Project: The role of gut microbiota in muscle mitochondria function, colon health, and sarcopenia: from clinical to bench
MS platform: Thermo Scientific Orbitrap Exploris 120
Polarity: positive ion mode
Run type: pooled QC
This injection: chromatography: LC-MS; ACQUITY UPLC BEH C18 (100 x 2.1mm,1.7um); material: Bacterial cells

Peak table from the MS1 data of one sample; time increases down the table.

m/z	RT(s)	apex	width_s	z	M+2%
169.1	180	2.4e6	3	1	-
692.3	180	2.4e6	4	1	-
720.4	180	2.3e6	3	1	-
775.4	180	1.9e6	4	1	-
728.3	180	1.8e6	3	1	26
378.2	180	1.7e6	3	-	-
745.4	180	1.7e6	3	1	-
603.3	180	1.3e6	3	-	-
409.2	180	1.2e6	3	-	-
513.3	180	1.2e6	4	-	-
370.2	180	1.2e6	3	-	-
234.1	180	1.1e6	2	-	-
429.2	180	1.0e6	3	-	-
850.4	180	9.5e5	2	-	-
156.1	180	9.4e5	6	-	-
188.2	180	8.9e5	3	-	-
361.2	180	8.8e5	7	-	-
223.1	180	8.6e5	4	-	-
639.3	180	8.6e5	3	1	-
483.3	180	8.6e5	2	-	-
751.4	180	8.5e5	3	-	-
294.2	180	8.3e5	5	-	-
741.4	180	8.0e5	5	-	-
966.6	180	7.8e5	8	-	-
627.4	180	7.2e5	5	-	-
350.2	180	7.0e5	9	-	-
524.3	180	6.8e5	5	-	-
557.3	180	6.7e5	5	-	-
742.4	180	6.5e5	5	-	-
525.3	180	6.2e5	3	-	-
374.2	180	6.2e5	6	-	-
569.3	180	6.1e5	5	-	-
559.3	180	5.3e5	5	-	-
657.4	180	5.0e5	6	-	-
527.3	180	4.8e5	7	-	-
498.3	180	4.8e5	6	-	-
937.5	180	4.6e5	3	-	-
328.1	181	7.1e6	3	-	-
306.2	181	2.8e6	3	-	-
358.2	181	1.6e6	3	-	-
